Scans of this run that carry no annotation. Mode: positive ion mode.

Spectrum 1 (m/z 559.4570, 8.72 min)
strong (>30%): 276.195 277.197
medium (5-30%): 121.064 135.077 191.116 191.141 208.164 276.137 294.204 556.418

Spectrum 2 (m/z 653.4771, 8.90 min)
strong (>30%): 317.208 653.472
medium (5-30%): 108.087 265.264 318.195 319.230 335.213 373.246 375.255 651.471

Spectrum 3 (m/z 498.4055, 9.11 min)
strong (>30%): 498.402
medium (5-30%): 158.961 191.103 226.949 470.409
weak (<5%): 192.090 192.107 219.097 470.358 471.415

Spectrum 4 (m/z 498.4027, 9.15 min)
strong (>30%): 158.963 226.951 498.402
medium (5-30%): 134.998 470.416 471.387
weak (<5%): 191.099 227.954 348.338 496.312

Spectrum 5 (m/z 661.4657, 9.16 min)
strong (>30%): 225.072 659.516 661.475
medium (5-30%): 207.064 377.190 489.314 549.342 601.427 658.457 658.511

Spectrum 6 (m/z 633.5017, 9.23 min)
strong (>30%): 631.490 633.505
medium (5-30%): 158.962 209.119 226.947 313.273 319.216 349.226 375.249 630.460

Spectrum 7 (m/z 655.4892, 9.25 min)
strong (>30%): 655.484
medium (5-30%): 158.965 317.143 317.206 319.208 339.281 343.226 377.267 653.483 653.513

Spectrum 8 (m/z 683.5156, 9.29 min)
strong (>30%): 683.522
medium (5-30%): 158.965 216.920 343.227 367.206 369.224 399.251 680.518 681.431 681.504

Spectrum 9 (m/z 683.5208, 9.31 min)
strong (>30%): 681.506 683.517
medium (5-30%): 158.965 343.221 344.229 399.245 681.439
weak (<5%): 341.302 343.157 352.901

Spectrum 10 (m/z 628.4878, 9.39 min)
strong (>30%): 560.501 561.504
medium (5-30%): 560.397 562.502
weak (<5%): 200.948 226.954 340.343 561.325 625.587

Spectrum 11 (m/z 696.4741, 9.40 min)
strong (>30%): 560.499
medium (5-30%): 311.284 404.318 561.499 562.484 562.513 693.515 694.534
weak (<5%): 158.964 226.954

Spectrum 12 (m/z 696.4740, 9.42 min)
strong (>30%): 560.498 561.510
medium (5-30%): 218.922 226.948 311.301 404.320 561.434 693.492 693.530 694.512

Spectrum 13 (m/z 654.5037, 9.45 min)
strong (>30%): 317.206 586.513 587.510
medium (5-30%): 135.005 158.953 341.297 373.240 587.468 588.462 588.518

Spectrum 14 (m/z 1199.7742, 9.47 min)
strong (>30%): 1199.781
medium (5-30%): 1197.771
weak (<5%): 226.902 226.954 362.929 498.886 564.218 659.523 729.310 732.420

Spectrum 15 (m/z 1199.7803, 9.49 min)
strong (>30%): 1199.779
medium (5-30%): 226.952 430.913 1197.797
weak (<5%): 190.914 200.943 352.902 362.921 992.698 993.717

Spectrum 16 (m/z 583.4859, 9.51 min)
strong (>30%): 583.487
medium (5-30%): 176.059 226.947 282.282 322.238 534.526 539.390 546.514 565.496 580.417

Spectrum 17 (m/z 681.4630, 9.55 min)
strong (>30%): 613.482 614.481
medium (5-30%): 135.002 206.886 216.924 226.947 270.975 343.229 613.369 615.482

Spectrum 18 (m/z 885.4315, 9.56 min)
strong (>30%): 158.962 226.950
medium (5-30%): 134.972 135.000 216.923 226.897 270.914 270.954 270.982 294.941

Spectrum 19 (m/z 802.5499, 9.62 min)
strong (>30%): 184.072
medium (5-30%): 146.978 158.963 185.073 200.953 226.950 270.981 619.458 663.496 664.493

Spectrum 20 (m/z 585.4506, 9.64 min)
strong (>30%): 585.451
medium (5-30%): 135.000 200.953 226.955 244.953 312.992 322.236 527.407 529.380 583.478

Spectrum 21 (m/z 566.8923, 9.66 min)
strong (>30%): 158.963 226.950
medium (5-30%): 256.258 264.267 283.270 284.286 362.889
weak (<5%): 283.088 284.261 340.351

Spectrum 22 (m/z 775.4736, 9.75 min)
strong (>30%): 639.497 640.495
medium (5-30%): 158.964 184.074 200.947 270.959 639.344 641.489 651.506
weak (<5%): 226.949

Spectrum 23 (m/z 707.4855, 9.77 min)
strong (>30%): 639.494 640.498
medium (5-30%): 200.954 226.949 639.350 639.401 641.490
weak (<5%): 310.932 574.524 640.393

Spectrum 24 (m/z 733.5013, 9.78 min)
strong (>30%): 665.514 666.518
medium (5-30%): 184.066 216.917 226.947 270.963 327.236 663.495 665.378 667.517

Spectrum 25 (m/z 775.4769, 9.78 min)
strong (>30%): 639.498 640.494
medium (5-30%): 135.004 184.070 200.947 226.952 327.223 639.391 639.423 641.481

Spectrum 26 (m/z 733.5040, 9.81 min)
strong (>30%): 665.512 666.521
medium (5-30%): 184.070 216.927 226.954 268.948 495.273 663.481 667.537 689.437

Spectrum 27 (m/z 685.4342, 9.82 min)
strong (>30%): 685.434
weak (<5%): 615.492

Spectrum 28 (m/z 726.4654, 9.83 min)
strong (>30%): 685.433 686.437
medium (5-30%): 687.439

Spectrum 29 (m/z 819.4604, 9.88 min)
strong (>30%): 158.963 226.949
medium (5-30%): 160.964 184.073 615.475 616.486 685.425 686.441
weak (<5%): 159.970 227.955

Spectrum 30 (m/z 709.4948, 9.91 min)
strong (>30%): 641.507 642.509
medium (5-30%): 495.248 496.257 551.334 607.395 639.451 639.497 640.496 643.525

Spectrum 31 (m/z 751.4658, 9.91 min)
strong (>30%): 615.492 616.492
medium (5-30%): 134.997 184.071 588.524 617.498 685.383 685.435 686.426
weak (<5%): 615.364

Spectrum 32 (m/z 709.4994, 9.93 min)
strong (>30%): 641.513 642.514
medium (5-30%): 495.245 551.302 551.326 552.329 607.387 639.474 639.511 663.455

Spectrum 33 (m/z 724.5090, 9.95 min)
strong (>30%): 685.434 686.433
medium (5-30%): 588.533 589.538
weak (<5%): 685.266 687.440

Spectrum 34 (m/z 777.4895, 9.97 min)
strong (>30%): 184.071 641.506 642.514
medium (5-30%): 146.975 639.494 641.428 642.451 643.517
weak (<5%): 303.220 337.283

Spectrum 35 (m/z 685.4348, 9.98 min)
strong (>30%): 615.496 685.435
medium (5-30%): 616.501
weak (<5%): 313.273 337.274 614.548 615.322 617.507

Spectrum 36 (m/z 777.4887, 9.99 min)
strong (>30%): 184.073 641.510 642.516
medium (5-30%): 361.265 642.439 643.459 643.511
weak (<5%): 184.981 303.224 644.513

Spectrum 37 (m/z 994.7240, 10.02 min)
strong (>30%): 226.950 994.724
medium (5-30%): 158.958 227.961 243.946 270.979 336.920 362.928 430.914
weak (<5%): 406.969

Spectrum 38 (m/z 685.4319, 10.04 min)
strong (>30%): 615.492 685.430
medium (5-30%): 616.498
weak (<5%): 216.924 359.244 549.469 614.555 615.369 617.509 618.504

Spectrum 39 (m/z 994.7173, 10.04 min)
strong (>30%): 226.950 994.725
medium (5-30%): 158.963 218.906 243.924 270.977 362.923 380.958 448.949 685.447

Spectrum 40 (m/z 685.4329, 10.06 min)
strong (>30%): 615.496 685.435
medium (5-30%): 616.497
weak (<5%): 226.943 335.251 615.366 617.495 683.392 683.437 683.583

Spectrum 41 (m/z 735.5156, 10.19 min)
strong (>30%): 667.525 668.529
medium (5-30%): 135.001 226.950 270.975 667.422 669.537
weak (<5%): 184.071 668.412 669.474

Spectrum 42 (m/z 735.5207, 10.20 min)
strong (>30%): 667.530 668.527
medium (5-30%): 158.960 669.530
weak (<5%): 184.069 226.952 270.979 349.191 602.532 667.361

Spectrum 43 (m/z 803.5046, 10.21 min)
strong (>30%): 184.074 667.530 668.536
medium (5-30%): 146.983 158.968 216.924 226.953 619.455 668.438 669.540

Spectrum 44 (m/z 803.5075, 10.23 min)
strong (>30%): 184.071 667.527 668.529
medium (5-30%): 146.979 158.963 226.949 619.460 667.439 669.554 743.470

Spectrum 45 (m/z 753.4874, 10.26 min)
strong (>30%): 617.510 618.515
medium (5-30%): 158.962 184.076 618.413 619.531
weak (<5%): 226.952 301.202 411.030 684.601

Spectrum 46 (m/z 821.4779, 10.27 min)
strong (>30%): 158.963 226.951
medium (5-30%): 146.981 184.068 226.875 617.514 618.516 639.474 641.527 818.658

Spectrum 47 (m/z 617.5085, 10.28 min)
strong (>30%): 617.512
medium (5-30%): 124.103 134.106 158.970 216.928 249.112 569.506 614.522 615.502 615.589

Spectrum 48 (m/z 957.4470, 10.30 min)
strong (>30%): 158.962 226.949
medium (5-30%): 270.980 294.928
weak (<5%): 226.864 227.963 243.941 362.927 824.478 824.564

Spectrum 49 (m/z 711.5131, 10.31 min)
strong (>30%): 643.523 644.524
medium (5-30%): 200.947 327.227 643.384 645.485 645.544
weak (<5%): 135.003 551.314 646.541

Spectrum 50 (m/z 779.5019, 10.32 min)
strong (>30%): 184.071 643.526 644.528
medium (5-30%): 146.977 158.962 200.941 226.939 593.464 643.407 645.523

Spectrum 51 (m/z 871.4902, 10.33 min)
strong (>30%): 158.961 226.949
medium (5-30%): 270.964 294.935 362.911 619.460 667.531 668.511 803.481 803.516

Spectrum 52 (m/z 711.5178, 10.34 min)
strong (>30%): 643.530 644.532
medium (5-30%): 645.527
weak (<5%): 301.201 327.240 329.231 336.931 361.267 439.203 643.319

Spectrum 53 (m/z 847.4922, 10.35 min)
strong (>30%): 158.964 226.949
medium (5-30%): 261.068 279.088 297.090 643.534 644.526 645.579 723.465 845.605

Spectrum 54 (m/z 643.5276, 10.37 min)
strong (>30%): 643.523
medium (5-30%): 110.968 134.999 175.935 200.938 300.949 310.246 641.480 641.540 641.595

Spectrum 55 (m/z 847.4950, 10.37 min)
strong (>30%): 158.962 226.951
medium (5-30%): 146.982 184.977 200.954 297.095 643.514 644.529 665.513 845.615

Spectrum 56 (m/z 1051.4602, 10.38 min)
strong (>30%): 226.950
medium (5-30%): 158.963 227.952 294.930 362.922
weak (<5%): 226.891 228.939 270.969 336.931 430.904

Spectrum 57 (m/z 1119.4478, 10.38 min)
strong (>30%): 226.950
medium (5-30%): 158.964 294.940 362.924 430.916
weak (<5%): 200.952 227.958 270.981 363.933 472.907

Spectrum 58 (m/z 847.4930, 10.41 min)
strong (>30%): 158.963 226.951
medium (5-30%): 134.990 158.921 280.101 599.486 643.524 644.519 782.567 845.628

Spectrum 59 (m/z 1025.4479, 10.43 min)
strong (>30%): 226.949
medium (5-30%): 134.998 158.963 294.933 362.924
weak (<5%): 159.970 227.963 270.972 824.589

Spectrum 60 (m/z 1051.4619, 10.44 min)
strong (>30%): 226.949
medium (5-30%): 158.960 226.895 294.938 362.928
weak (<5%): 227.949 270.971 294.902 472.890 1048.961

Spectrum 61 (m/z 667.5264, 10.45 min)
strong (>30%): 200.946 226.949 276.186 298.149 298.178 311.287
medium (5-30%): 134.999 158.960 270.977 341.304

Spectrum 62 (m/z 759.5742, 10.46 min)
strong (>30%): 184.074 759.568
medium (5-30%): 124.999 135.003 200.948 216.923 226.951 352.885 621.484 647.447

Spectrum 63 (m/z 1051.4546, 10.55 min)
strong (>30%): 226.950
medium (5-30%): 158.962 294.939 362.927
weak (<5%): 135.003 227.958 228.955 268.961 474.922 982.721

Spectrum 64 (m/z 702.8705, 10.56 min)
strong (>30%): 226.951
medium (5-30%): 158.965 294.944 362.924
weak (<5%): 227.952 362.889 430.926 501.789 569.453 699.582

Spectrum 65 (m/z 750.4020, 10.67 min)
strong (>30%): 709.378 710.386 711.380
medium (5-30%): 200.945 226.951 270.974 616.559 693.356 710.289 712.380

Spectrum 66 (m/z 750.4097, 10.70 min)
strong (>30%): 226.952 709.378 711.378
medium (5-30%): 135.002 200.952 216.921 218.923 270.974 616.581 710.378

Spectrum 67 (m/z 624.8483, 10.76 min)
strong (>30%): 226.949 622.029
medium (5-30%): 135.001 158.962 200.953 216.916 475.988 493.980 540.011 623.031

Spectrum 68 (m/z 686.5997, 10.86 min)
strong (>30%): 686.608
medium (5-30%): 134.999 216.918 226.947 270.870 317.209 619.464 619.528 683.418 683.581

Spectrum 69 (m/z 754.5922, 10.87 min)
strong (>30%): 686.604 687.614
medium (5-30%): 158.959 184.070 226.951 619.520 688.605 710.393 711.366 712.363

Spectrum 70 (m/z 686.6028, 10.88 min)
strong (>30%): 619.527 686.604
medium (5-30%): 200.952 202.987 216.932 226.947 317.197 618.582 619.455 620.535

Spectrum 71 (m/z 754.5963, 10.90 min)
strong (>30%): 686.607 687.616
medium (5-30%): 135.005 158.966 184.071 226.947 619.525 688.613 710.407 711.385

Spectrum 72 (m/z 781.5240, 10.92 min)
strong (>30%): 184.072 645.542
medium (5-30%): 146.982 158.966 185.080 226.951 645.429 646.547 647.534 723.492

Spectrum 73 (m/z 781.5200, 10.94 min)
strong (>30%): 184.072 645.540
medium (5-30%): 134.995 146.980 158.963 184.032 362.924 599.488 646.547 647.515

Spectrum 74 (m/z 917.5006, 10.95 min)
strong (>30%): 158.962 226.951
medium (5-30%): 134.997 158.939 226.915 294.947 362.923 850.681 851.668
weak (<5%): 146.970

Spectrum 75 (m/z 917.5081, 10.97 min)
strong (>30%): 226.952
medium (5-30%): 135.003 146.981 158.963 782.542 784.482 850.609 850.682 851.647 851.691

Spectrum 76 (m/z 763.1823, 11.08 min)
strong (>30%): 226.948 299.058 763.174
medium (5-30%): 184.071 200.950 216.910 300.059 301.056 359.009 361.027

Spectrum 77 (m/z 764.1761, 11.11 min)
strong (>30%): 226.946 764.174
medium (5-30%): 184.073 241.084 270.982 299.056 300.061 301.057 361.026 621.476

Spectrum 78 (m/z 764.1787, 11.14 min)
strong (>30%): 184.065 226.949 764.184
medium (5-30%): 164.007 216.914 226.931 239.093 299.053 362.031 621.487

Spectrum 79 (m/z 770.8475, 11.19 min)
strong (>30%): 226.949
medium (5-30%): 158.963 362.925 430.910
weak (<5%): 159.962 184.069 226.869 227.959 294.941 362.861

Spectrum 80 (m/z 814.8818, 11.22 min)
strong (>30%): 200.951 226.949 270.974
medium (5-30%): 134.998 158.964 336.920 355.067 406.953 474.928 811.812

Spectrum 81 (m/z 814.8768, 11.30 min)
strong (>30%): 134.998 226.942 270.977
medium (5-30%): 184.075 200.950 271.981 336.935 338.955 362.913 474.941

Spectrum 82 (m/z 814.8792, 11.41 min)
strong (>30%): 270.976
medium (5-30%): 134.995 184.071 200.926 200.951 226.928 226.951 270.911 406.954 675.616

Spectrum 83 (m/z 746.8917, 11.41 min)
strong (>30%): 134.999 200.951 226.947 270.971
medium (5-30%): 158.961 226.921 336.919 406.948 675.606 676.606

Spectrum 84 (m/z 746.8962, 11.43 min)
strong (>30%): 135.002 200.952 226.952 270.977
medium (5-30%): 269.996 271.990 336.918 336.937 406.930 675.606

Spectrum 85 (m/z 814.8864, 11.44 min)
strong (>30%): 135.000 226.953 270.979
medium (5-30%): 200.947 294.936 336.922 362.922 404.908 406.963 675.610

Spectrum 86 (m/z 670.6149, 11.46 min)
strong (>30%): 670.612
medium (5-30%): 135.001 158.965 226.952
weak (<5%): 95.085 107.966 270.987 303.047 329.015 430.929

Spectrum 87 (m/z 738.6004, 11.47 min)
strong (>30%): 226.952 670.617 671.616 674.590
medium (5-30%): 158.964 227.951 270.978 670.491 671.513 672.627

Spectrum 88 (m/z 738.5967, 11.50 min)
strong (>30%): 670.612 671.619 674.615
medium (5-30%): 158.960 226.924 226.951 362.923 601.558 672.624 735.588

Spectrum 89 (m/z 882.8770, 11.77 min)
strong (>30%): 226.950 270.973
medium (5-30%): 135.002 200.950 226.902 336.883 336.913 362.928 406.950 474.928

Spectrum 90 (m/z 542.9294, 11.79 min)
strong (>30%): 135.000
medium (5-30%): 134.016 200.951 270.975 540.540
weak (<5%): 136.005 161.013 202.990 204.055 311.249

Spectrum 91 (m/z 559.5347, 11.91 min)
strong (>30%): 135.000 149.020 158.961 216.927 218.920 226.945 357.216 359.209 557.382

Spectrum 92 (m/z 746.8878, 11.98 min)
strong (>30%): 135.000 200.945 226.950 270.975
medium (5-30%): 158.962 270.913 271.979 336.917 362.921 378.937

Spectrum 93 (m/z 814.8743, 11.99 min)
strong (>30%): 270.976
medium (5-30%): 135.001 200.946 226.946 270.907 336.926 362.920 404.913 406.947 474.913

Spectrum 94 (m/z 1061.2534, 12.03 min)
strong (>30%): 226.948 1059.255 1061.259
medium (5-30%): 158.959 270.975 362.928 379.907 430.914 447.902 498.892

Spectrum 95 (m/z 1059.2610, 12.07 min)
strong (>30%): 226.951 1059.256
medium (5-30%): 158.964 239.095 243.941 294.938 299.060 355.063 362.932 430.913

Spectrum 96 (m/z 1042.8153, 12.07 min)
strong (>30%): 226.951 362.927 430.914
medium (5-30%): 158.967 226.912 294.944 498.857 566.882 634.884 702.878

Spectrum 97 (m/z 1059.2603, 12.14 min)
strong (>30%): 226.951 1059.259
medium (5-30%): 184.068 355.059 362.921 430.914 515.882 582.872 784.481 785.498

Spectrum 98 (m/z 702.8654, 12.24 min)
strong (>30%): 226.950
medium (5-30%): 158.962 362.923
weak (<5%): 227.952 294.934 430.919

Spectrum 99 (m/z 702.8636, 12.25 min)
strong (>30%): 226.949
medium (5-30%): 158.962 362.925
weak (<5%): 184.074 227.954 294.940 430.912

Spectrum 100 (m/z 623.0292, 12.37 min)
strong (>30%): 475.990 540.003 558.016 623.033
medium (5-30%): 393.973 415.966 455.984 477.969 478.001 541.007

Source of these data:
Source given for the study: animalia
Acquired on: maXis
Preparation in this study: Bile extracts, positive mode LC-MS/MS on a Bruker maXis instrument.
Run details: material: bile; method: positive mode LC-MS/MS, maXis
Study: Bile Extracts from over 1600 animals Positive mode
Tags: Bile Acids, Animals, Bile Salts
